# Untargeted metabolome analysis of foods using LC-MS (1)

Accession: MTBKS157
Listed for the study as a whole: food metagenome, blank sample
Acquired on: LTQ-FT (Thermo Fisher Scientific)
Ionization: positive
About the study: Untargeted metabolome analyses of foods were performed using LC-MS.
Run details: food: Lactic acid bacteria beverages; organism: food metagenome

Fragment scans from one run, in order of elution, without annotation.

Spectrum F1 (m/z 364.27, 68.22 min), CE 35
strong (>30%): 182.966 286.974 296.949 318.122 329.039 332.768 346.247 347.184
medium (5-30%): 169.098 185.035 192.999 217.180 252.196 254.973 294.288 311.050 317.123 355.931

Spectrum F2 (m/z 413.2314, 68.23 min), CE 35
strong (>30%): 395.338
medium (5-30%): 212.906 220.092 255.190 268.046 269.237 297.341 301.335 311.281 319.316 325.366 327.066 341.195 353.316 367.278 384.089
weak (<5%): 221.148 377.650

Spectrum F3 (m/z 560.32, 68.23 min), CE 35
strong (>30%): 335.856 449.893 453.075
medium (5-30%): 265.129 486.035

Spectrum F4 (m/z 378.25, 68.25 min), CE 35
strong (>30%): 234.954 342.774 360.129 361.097
medium (5-30%): 112.940 133.109 151.096 153.058 166.867 209.214 211.214 234.098 275.293 277.258 288.168 328.871 348.055 352.226

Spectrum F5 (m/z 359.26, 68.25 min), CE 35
strong (>30%): 341.338
medium (5-30%): 135.075 251.121
weak (<5%): 156.815 243.251 265.305 271.273 298.333

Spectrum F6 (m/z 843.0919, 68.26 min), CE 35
strong (>30%): 639.680 810.655
medium (5-30%): 288.054 493.053 586.008 798.563 800.766

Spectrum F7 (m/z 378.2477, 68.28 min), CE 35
strong (>30%): 342.802 361.029
medium (5-30%): 111.139 121.049 140.972 183.202 193.122 223.042 234.244 289.138 320.217 332.905 337.057 359.406 360.057 362.102
weak (<5%): 124.857 188.924

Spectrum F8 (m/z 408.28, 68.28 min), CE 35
strong (>30%): 123.162 281.035 341.187 373.111 390.337
medium (5-30%): 146.115 241.104 271.292 285.202 298.147 299.166 300.897 315.287 323.285 339.267 355.738 367.127 391.114

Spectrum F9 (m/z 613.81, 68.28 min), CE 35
strong (>30%): 239.179 429.419 481.393 576.628 584.526 592.928 609.119
medium (5-30%): 385.344 557.669

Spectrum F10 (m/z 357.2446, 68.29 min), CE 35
strong (>30%): 341.317
medium (5-30%): 251.176 318.220 323.361
weak (<5%): 188.888 213.212 237.176 265.281 310.114 313.166

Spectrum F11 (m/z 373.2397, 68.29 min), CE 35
strong (>30%): 355.388
medium (5-30%): 241.145 267.266 280.972 285.080 311.285 330.063 356.180
weak (<5%): 182.020 200.972 327.172 332.924

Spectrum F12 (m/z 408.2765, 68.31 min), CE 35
strong (>30%): 297.063 359.002 390.463 391.374
medium (5-30%): 166.992 209.088 227.204 245.165 258.902 267.179 271.076 285.145 323.013 332.113 337.240 341.305 355.133 362.880

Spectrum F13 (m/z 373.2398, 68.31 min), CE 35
strong (>30%): 337.403 355.136
medium (5-30%): 145.123 169.071 239.108 285.173 287.199 324.292 341.972

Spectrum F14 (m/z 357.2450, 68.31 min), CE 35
strong (>30%): 341.217
medium (5-30%): 251.218 323.254 342.197
weak (<5%): 201.161 209.189 233.077 247.206 249.177 310.037 313.123 323.926

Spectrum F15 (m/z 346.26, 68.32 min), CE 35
strong (>30%): 179.198 267.215 275.116 293.156 328.014
medium (5-30%): 109.146 172.916 183.145 203.074 223.159 237.163 315.363

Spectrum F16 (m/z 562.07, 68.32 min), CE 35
strong (>30%): 195.226 399.225 470.285 477.503 526.678 529.955 543.641
medium (5-30%): 313.220 341.113 357.439 358.169 371.406 408.919 416.374 442.078 517.432 544.314

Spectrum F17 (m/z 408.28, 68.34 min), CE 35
strong (>30%): 190.956 199.194 323.359 337.341 341.350 350.141 390.287 391.912
medium (5-30%): 222.755 271.087 285.151 294.853 313.184 320.998 363.375 377.408 383.761 391.210

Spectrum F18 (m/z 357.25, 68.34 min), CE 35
strong (>30%): 339.235
medium (5-30%): 321.297
weak (<5%): 227.239 263.170 270.896 293.140 315.061

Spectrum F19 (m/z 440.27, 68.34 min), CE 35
strong (>30%): 327.996 353.190 357.266 422.307
medium (5-30%): 167.061 173.189 178.109 189.095 219.133 235.158 270.959 294.152 366.060 377.365 386.948 405.109 412.146 423.245

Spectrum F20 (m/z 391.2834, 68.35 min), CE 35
strong (>30%): 148.869 279.135 343.223 374.427
medium (5-30%): 150.051 154.933 167.144 181.083 214.856 230.193 252.023 262.039 277.977 279.923 291.144 356.025 356.953 375.171

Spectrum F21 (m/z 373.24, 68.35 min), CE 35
strong (>30%): 355.132
medium (5-30%): 174.829 213.243 265.322 279.087 281.220 287.298 292.838 309.058 324.044 326.977 337.263 356.146
weak (<5%): 161.192 232.198 285.192 315.200 321.153

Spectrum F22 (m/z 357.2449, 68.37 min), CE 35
strong (>30%): 339.190
medium (5-30%): 321.250
weak (<5%): 185.060 199.044 243.196 269.266 316.072

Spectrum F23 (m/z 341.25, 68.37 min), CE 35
strong (>30%): 323.275
weak (<5%): 146.972 223.175 231.159 253.171

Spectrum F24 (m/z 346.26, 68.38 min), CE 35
strong (>30%): 113.064 165.180 169.037 200.022 203.147 217.115 225.245 241.155 252.894 254.965 255.924 297.075 305.167 310.136 311.168 329.368
medium (5-30%): 223.114 283.142

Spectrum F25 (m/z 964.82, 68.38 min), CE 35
strong (>30%): 336.935 920.075 935.043
medium (5-30%): 525.295

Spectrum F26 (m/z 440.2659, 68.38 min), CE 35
strong (>30%): 404.970 422.171
medium (5-30%): 159.091 170.939 179.031 193.196 203.225 253.181 279.182 339.223 350.285 382.252 386.753 388.403 391.186 407.913 409.144 430.741

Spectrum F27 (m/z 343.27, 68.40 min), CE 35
strong (>30%): 325.282

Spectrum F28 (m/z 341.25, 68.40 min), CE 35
strong (>30%): 323.263
medium (5-30%): 295.039 305.243
weak (<5%): 135.120 154.832 156.814 239.033 245.295 251.123 253.165 257.236 277.182 299.213 306.148

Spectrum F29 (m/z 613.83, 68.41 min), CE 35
strong (>30%): 427.226 524.038 535.198 555.401 568.958 596.622

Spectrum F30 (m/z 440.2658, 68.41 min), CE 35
strong (>30%): 422.021 423.253
medium (5-30%): 149.034 177.107 193.906 264.098 279.077 324.191 336.046 350.238 353.422 377.109 387.242 404.469 405.156 409.451 430.084 432.032
